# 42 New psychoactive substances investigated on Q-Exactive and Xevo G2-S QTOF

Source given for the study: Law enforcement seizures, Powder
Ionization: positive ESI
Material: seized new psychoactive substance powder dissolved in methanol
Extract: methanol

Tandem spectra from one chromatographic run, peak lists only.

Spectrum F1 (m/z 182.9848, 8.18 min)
Major (above 15% of base peak):
84.960, 113.964, 98.985, 131.976, 143.997, 102.972
Minor (below 15%):
127.017, 159.972, 125.988, 141.960, 95.087, 120.982, 123.082, 72.938, 155.048, 125.062, 137.097, 56.944, 165.092, 121.103, 81.071

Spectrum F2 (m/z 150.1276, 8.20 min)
Major (above 15% of base peak):
150.128, 128.019, 89.060, 100.025, 146.030, 105.004, 86.993
Minor (below 15%):
118.035, 110.010, 134.060, 82.015, 129.022, 123.016, 68.983, 148.114, 101.026, 107.071, 123.966, 87.046

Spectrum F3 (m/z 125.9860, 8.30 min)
Major (above 15% of base peak):
124.087
Minor (below 15%):
84.961, 124.041, 81.071, 89.983

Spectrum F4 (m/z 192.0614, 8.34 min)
Major (above 15% of base peak):
128.019, 146.030, 100.025, 129.020
Minor (below 15%):
130.017, 110.009, 105.004, 151.035, 86.994, 118.035, 82.014, 59.050, 68.983, 147.031, 148.029, 111.011, 101.027

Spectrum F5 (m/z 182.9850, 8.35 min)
Major (above 15% of base peak):
84.960, 113.964, 98.985, 143.997, 102.971, 131.976
Minor (below 15%):
125.988, 159.971, 127.016, 72.938, 120.982, 123.082, 60.959, 165.093, 162.009, 121.102, 95.087, 56.966, 132.032, 155.048, 87.952, 83.087

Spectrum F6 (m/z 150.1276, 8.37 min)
Major (above 15% of base peak):
150.128, 128.021, 89.060, 100.025, 146.030, 105.004, 118.035
Minor (below 15%):
134.060, 86.994, 110.010, 82.015, 129.022, 123.015, 68.983, 123.966, 101.027, 148.114, 135.105, 87.045, 73.066

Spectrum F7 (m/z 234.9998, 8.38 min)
Major (above 15% of base peak):
194.097, 170.958, 152.949, 101.061
Minor (below 15%):
192.083, 173.083, 217.108, 173.014, 193.135, 69.054

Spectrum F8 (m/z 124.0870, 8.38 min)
Major (above 15% of base peak):
124.087, 122.097, 88.024, 79.019
Minor (below 15%):
56.966, 88.019, 83.062, 97.030, 106.067

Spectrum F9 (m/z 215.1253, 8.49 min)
Major (above 15% of base peak):
215.126, 92.951, 84.961
Minor (below 15%):
155.072, 111.045, 88.077, 173.083

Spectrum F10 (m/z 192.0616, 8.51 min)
Major (above 15% of base peak):
128.019, 146.030, 129.022, 100.025
Minor (below 15%):
110.010, 130.018, 151.035, 105.004, 86.994, 82.014, 118.037, 59.050, 147.033, 68.984, 101.027, 148.030

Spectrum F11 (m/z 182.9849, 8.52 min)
Major (above 15% of base peak):
84.960, 113.964, 98.985, 143.997, 102.971
Minor (below 15%):
127.017, 131.976, 120.982, 141.961, 159.971, 125.987, 56.966, 72.939, 155.048, 125.061, 90.949, 123.081

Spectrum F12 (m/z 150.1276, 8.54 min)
Major (above 15% of base peak):
150.128, 128.020, 89.060, 100.025, 146.030, 105.004
Minor (below 15%):
118.037, 86.994, 82.014, 129.022, 134.060, 110.010, 68.983, 123.016, 135.106, 148.113, 123.966, 133.088, 107.072, 124.969

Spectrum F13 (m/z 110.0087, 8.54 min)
Major (above 15% of base peak):
108.081, 70.067, 69.046

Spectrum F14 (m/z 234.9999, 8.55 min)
Major (above 15% of base peak):
194.096, 170.958, 152.949, 101.061, 192.083, 217.110
Minor (below 15%):
173.084, 182.060, 179.882, 59.050, 55.933

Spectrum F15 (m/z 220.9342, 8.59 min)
Major (above 15% of base peak):
87.045, 90.978
Minor (below 15%):
92.116, 84.961, 174.988, 55.911

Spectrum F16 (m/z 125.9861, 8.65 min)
Major (above 15% of base peak):
124.087
Minor (below 15%):
124.078, 84.961, 81.071, 80.057, 83.062

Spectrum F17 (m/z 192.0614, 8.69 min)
Major (above 15% of base peak):
128.019, 146.030, 100.025, 129.020
Minor (below 15%):
110.009, 130.017, 151.035, 105.004, 86.993, 82.014, 59.050, 118.035, 147.031, 68.984, 102.022, 148.029, 111.010

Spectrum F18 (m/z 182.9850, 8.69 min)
Major (above 15% of base peak):
84.960, 113.964, 98.986, 143.997, 102.971
Minor (below 15%):
131.976, 127.017, 159.971, 123.082, 125.988, 56.966, 141.960, 72.938, 155.048, 120.982, 103.077, 60.959, 73.950, 102.037, 125.060, 116.973, 99.045

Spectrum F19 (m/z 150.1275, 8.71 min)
Major (above 15% of base peak):
150.128, 128.020, 89.060, 100.025, 146.030, 105.004
Minor (below 15%):
118.035, 86.993, 82.015, 110.010, 134.060, 129.022, 148.114, 68.983, 123.016, 135.105, 124.969, 123.966, 87.045, 73.066

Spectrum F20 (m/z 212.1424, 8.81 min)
Major (above 15% of base peak):
88.953, 212.144, 84.960, 88.076, 106.963, 143.999, 147.992
Minor (below 15%):
102.972, 125.988, 129.980, 86.965, 86.957, 137.098, 56.036, 59.050

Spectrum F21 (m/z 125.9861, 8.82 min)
Major (above 15% of base peak):
124.087
Minor (below 15%):
124.078, 84.961, 58.066, 81.071, 86.061, 83.062, 124.040, 55.019, 96.083

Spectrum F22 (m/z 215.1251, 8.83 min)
Major (above 15% of base peak):
215.126, 84.961
Minor (below 15%):
92.951, 88.077, 155.072, 181.124, 173.083, 111.045, 87.928, 80.949

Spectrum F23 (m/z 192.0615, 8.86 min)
Major (above 15% of base peak):
128.019, 146.030, 129.022
Minor (below 15%):
100.025, 110.009, 130.018, 151.035, 86.994, 105.004, 82.015, 118.037, 147.033, 59.050, 148.029, 101.027, 68.984

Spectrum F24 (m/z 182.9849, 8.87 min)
Major (above 15% of base peak):
84.960, 113.964, 98.986, 143.997
Minor (below 15%):
131.976, 102.972, 125.988, 159.971, 127.017, 56.966, 123.082, 155.048, 72.939, 141.960, 116.973, 56.963, 120.982, 121.103, 99.045, 149.071, 167.016, 125.979

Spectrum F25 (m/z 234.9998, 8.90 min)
Major (above 15% of base peak):
194.097, 170.958, 152.948, 101.061
Minor (below 15%):
217.110, 172.979, 148.029, 162.889, 57.940

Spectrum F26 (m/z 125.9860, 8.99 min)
Major (above 15% of base peak):
124.087
Minor (below 15%):
124.078, 84.961, 92.115, 83.062, 106.067, 81.071

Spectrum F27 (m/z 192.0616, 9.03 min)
Major (above 15% of base peak):
128.019, 146.030, 129.022, 100.025
Minor (below 15%):
110.010, 130.019, 151.035, 86.994, 105.005, 82.014, 118.035, 59.050, 147.033, 68.984, 152.037, 101.027

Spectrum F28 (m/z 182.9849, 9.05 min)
Major (above 15% of base peak):
84.960, 113.964, 98.986, 102.972, 143.997
Minor (below 15%):
131.976, 127.017, 125.988, 56.966, 123.082, 159.971, 120.982, 72.938, 60.959, 116.974, 125.061, 90.949, 112.968, 155.048, 95.087, 154.136

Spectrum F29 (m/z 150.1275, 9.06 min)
Major (above 15% of base peak):
150.128, 128.019, 100.025, 89.060, 146.032
Minor (below 15%):
105.004, 118.035, 86.994, 110.010, 82.015, 134.061, 129.022, 123.015, 148.113, 68.983, 101.026, 135.105, 73.066

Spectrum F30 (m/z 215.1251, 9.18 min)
Major (above 15% of base peak):
215.126, 84.961, 92.951
Minor (below 15%):
88.077, 173.083, 181.124, 155.072, 125.988, 138.887, 118.016

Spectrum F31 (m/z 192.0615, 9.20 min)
Major (above 15% of base peak):
128.019, 146.030, 100.025, 129.022
Minor (below 15%):
110.010, 130.018, 151.035, 105.004, 86.994, 82.014, 118.035, 59.050, 147.033, 148.029, 111.011, 68.983, 152.039

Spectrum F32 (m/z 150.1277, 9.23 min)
Major (above 15% of base peak):
150.128, 128.019, 89.060, 100.025, 105.004, 146.030
Minor (below 15%):
118.035, 86.993, 134.060, 129.021, 82.014, 110.010, 148.114, 68.983, 123.015, 135.106

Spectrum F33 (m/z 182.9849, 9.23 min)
Major (above 15% of base peak):
84.960, 113.964, 98.985, 102.972, 143.999
Minor (below 15%):
131.976, 125.988, 159.971, 141.960, 120.982, 127.017, 125.061, 72.939, 162.009, 81.071, 95.087, 56.966, 109.067, 60.959, 52.970

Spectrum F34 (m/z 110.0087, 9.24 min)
Major (above 15% of base peak):
108.081, 69.046, 70.066

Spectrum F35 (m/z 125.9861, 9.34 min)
Major (above 15% of base peak):
124.087, 84.961
Minor (below 15%):
124.078, 83.062, 116.004, 57.909, 58.067, 64.980

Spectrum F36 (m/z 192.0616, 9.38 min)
Major (above 15% of base peak):
128.019, 146.030, 129.020
Minor (below 15%):
100.025, 110.010, 130.017, 151.035, 105.004, 86.994, 82.014, 59.050, 118.035, 147.031, 148.029, 68.983, 111.011

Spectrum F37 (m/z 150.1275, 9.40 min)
Major (above 15% of base peak):
150.128, 128.019, 89.060, 100.025, 146.030
Minor (below 15%):
105.004, 118.035, 82.014, 86.994, 110.009, 129.020, 134.061, 68.984, 148.113, 135.106, 123.015, 123.042, 73.066

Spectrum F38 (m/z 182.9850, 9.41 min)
Major (above 15% of base peak):
84.960, 113.964, 98.985, 143.997, 102.971, 131.976, 127.017
Minor (below 15%):
125.988, 123.082, 120.983, 159.970, 95.087, 141.960, 56.966, 60.959, 125.061, 154.992, 107.087, 90.897

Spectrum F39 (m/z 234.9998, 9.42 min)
Major (above 15% of base peak):
194.096, 170.958, 152.947, 101.061
Minor (below 15%):
192.084, 217.108, 224.197, 70.011, 188.970, 215.979, 197.012

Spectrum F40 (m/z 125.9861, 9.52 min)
Major (above 15% of base peak):
124.087
Minor (below 15%):
84.961, 81.071, 124.041, 109.077, 84.082, 85.030

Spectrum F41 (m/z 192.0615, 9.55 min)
Major (above 15% of base peak):
128.019, 146.030
Minor (below 15%):
129.020, 100.025, 110.009, 130.017, 151.035, 105.004, 86.994, 82.014, 118.035, 59.050, 147.033, 68.984, 148.029, 101.026, 111.012

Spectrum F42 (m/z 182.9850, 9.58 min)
Major (above 15% of base peak):
84.960, 113.964, 98.985, 102.971, 143.999
Minor (below 15%):
127.017, 131.976, 125.987, 72.938, 123.082, 120.981, 116.974, 155.048, 56.966, 159.971, 60.959, 52.953, 72.901, 64.939

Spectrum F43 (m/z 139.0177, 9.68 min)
Major (above 15% of base peak):
56.966, 121.041, 98.986
Minor (below 15%):
137.117, 92.116, 97.066, 96.115, 124.033, 94.043, 56.050, 71.880

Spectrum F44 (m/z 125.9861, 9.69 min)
Major (above 15% of base peak):
124.087, 124.078
Minor (below 15%):
84.961, 83.061, 80.030, 92.117, 57.907, 51.002, 92.977

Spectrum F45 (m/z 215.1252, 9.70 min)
Major (above 15% of base peak):
215.125, 84.961, 92.951
Minor (below 15%):
155.072, 88.077, 111.045

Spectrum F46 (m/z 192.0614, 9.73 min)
Major (above 15% of base peak):
128.019, 146.030, 129.022, 100.025
Minor (below 15%):
110.010, 130.019, 151.035, 105.004, 86.994, 82.015, 118.035, 59.050, 147.033, 68.984, 148.029

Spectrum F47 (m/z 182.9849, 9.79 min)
Major (above 15% of base peak):
84.960, 98.985, 113.964, 143.999, 102.972, 125.988
Minor (below 15%):
127.017, 131.976, 95.087, 123.082, 181.123, 159.972, 155.048, 81.071, 83.087, 72.082, 148.164, 83.017, 123.072

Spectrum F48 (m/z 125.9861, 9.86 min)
Major (above 15% of base peak):
124.087
Minor (below 15%):
84.961, 81.071, 83.062

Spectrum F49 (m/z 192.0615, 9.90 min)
Major (above 15% of base peak):
128.019, 146.030, 100.025, 129.022
Minor (below 15%):
110.009, 130.018, 151.035, 105.004, 86.994, 82.014, 118.035, 59.050, 147.033, 148.029, 68.984, 152.036

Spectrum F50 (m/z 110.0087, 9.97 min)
Major (above 15% of base peak):
108.082, 70.067, 69.046, 67.056

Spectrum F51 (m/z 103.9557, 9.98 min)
Major (above 15% of base peak):
102.128, 64.017
Minor (below 15%):
74.097, 58.066

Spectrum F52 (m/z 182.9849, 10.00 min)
Major (above 15% of base peak):
84.960, 98.985, 113.964, 102.971, 143.999
Minor (below 15%):
127.017, 131.975, 125.988, 60.959, 159.972, 139.124, 121.102, 120.983, 116.974, 72.082, 155.047, 56.966, 123.082, 140.837, 57.071, 83.107, 162.009

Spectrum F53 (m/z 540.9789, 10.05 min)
Major (above 15% of base peak):
540.979, 510.933, 230.988, 228.986, 243.955, 200.973, 538.983
Minor (below 15%):
198.975, 150.068, 122.074, 241.958, 268.979, 512.941, 254.963, 511.946, 282.994, 266.981, 228.935, 285.008, 508.942, 282.004, 280.995

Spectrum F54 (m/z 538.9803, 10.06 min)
Major (above 15% of base peak):
538.981, 228.986, 510.933, 508.934, 230.984, 241.957, 198.975
Minor (below 15%):
280.992, 243.955, 122.073, 266.976, 200.976, 150.067, 282.000, 267.984, 252.960, 256.981, 494.941, 297.025, 509.937, 252.998, 229.993

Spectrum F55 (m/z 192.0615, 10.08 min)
Major (above 15% of base peak):
128.019, 146.030, 129.022, 100.025
Minor (below 15%):
110.010, 130.018, 151.035, 105.004, 86.994, 118.037, 82.015, 59.050, 147.033, 148.027, 68.984

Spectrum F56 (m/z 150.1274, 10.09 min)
Major (above 15% of base peak):
150.128, 128.019, 89.060, 100.025
Minor (below 15%):
146.032, 105.004, 118.035, 86.994, 134.060, 129.022, 110.010, 82.015, 148.114, 68.983, 101.026, 123.015, 135.106, 123.042, 134.098

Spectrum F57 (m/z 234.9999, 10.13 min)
Major (above 15% of base peak):
194.097, 170.958, 152.949, 101.061
Minor (below 15%):
192.085, 218.771, 92.117, 150.131, 73.877

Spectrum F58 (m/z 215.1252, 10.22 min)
Major (above 15% of base peak):
215.125, 84.961, 92.951
Minor (below 15%):
88.077, 181.124, 111.045, 173.082, 143.998, 182.968, 77.098, 63.946

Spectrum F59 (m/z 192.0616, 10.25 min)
Major (above 15% of base peak):
128.019, 146.030, 100.025, 129.022
Minor (below 15%):
110.010, 130.017, 151.035, 105.004, 86.994, 82.014, 118.035, 147.031, 59.050, 68.984, 148.029, 152.039, 101.027

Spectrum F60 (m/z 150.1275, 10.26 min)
Major (above 15% of base peak):
150.130, 128.021, 100.026, 89.061, 105.005
Minor (below 15%):
146.030, 118.037, 86.994, 110.011, 129.022, 82.015, 134.063, 148.115, 68.984, 135.106, 101.027, 123.015, 59.050, 123.966

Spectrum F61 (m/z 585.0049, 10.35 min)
Major (above 15% of base peak):
585.006, 150.070, 228.986, 230.988, 269.994, 268.002, 200.976
Minor (below 15%):
122.074, 583.020, 198.978, 540.987, 552.984, 242.969, 148.054, 522.940, 244.966, 151.072, 229.992, 294.005, 241.960, 269.004, 235.132

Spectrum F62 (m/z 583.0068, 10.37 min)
Major (above 15% of base peak):
228.986, 583.008, 267.997, 150.068, 230.984, 269.995, 552.981, 198.975, 540.979, 242.965
Minor (below 15%):
522.949, 122.074, 538.979, 550.982, 520.934, 148.052, 241.958, 524.961, 178.063, 441.044, 229.989, 269.005

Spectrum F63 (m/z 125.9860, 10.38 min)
Major (above 15% of base peak):
124.087
Minor (below 15%):
84.961, 81.071, 85.030, 124.041, 92.117, 91.903
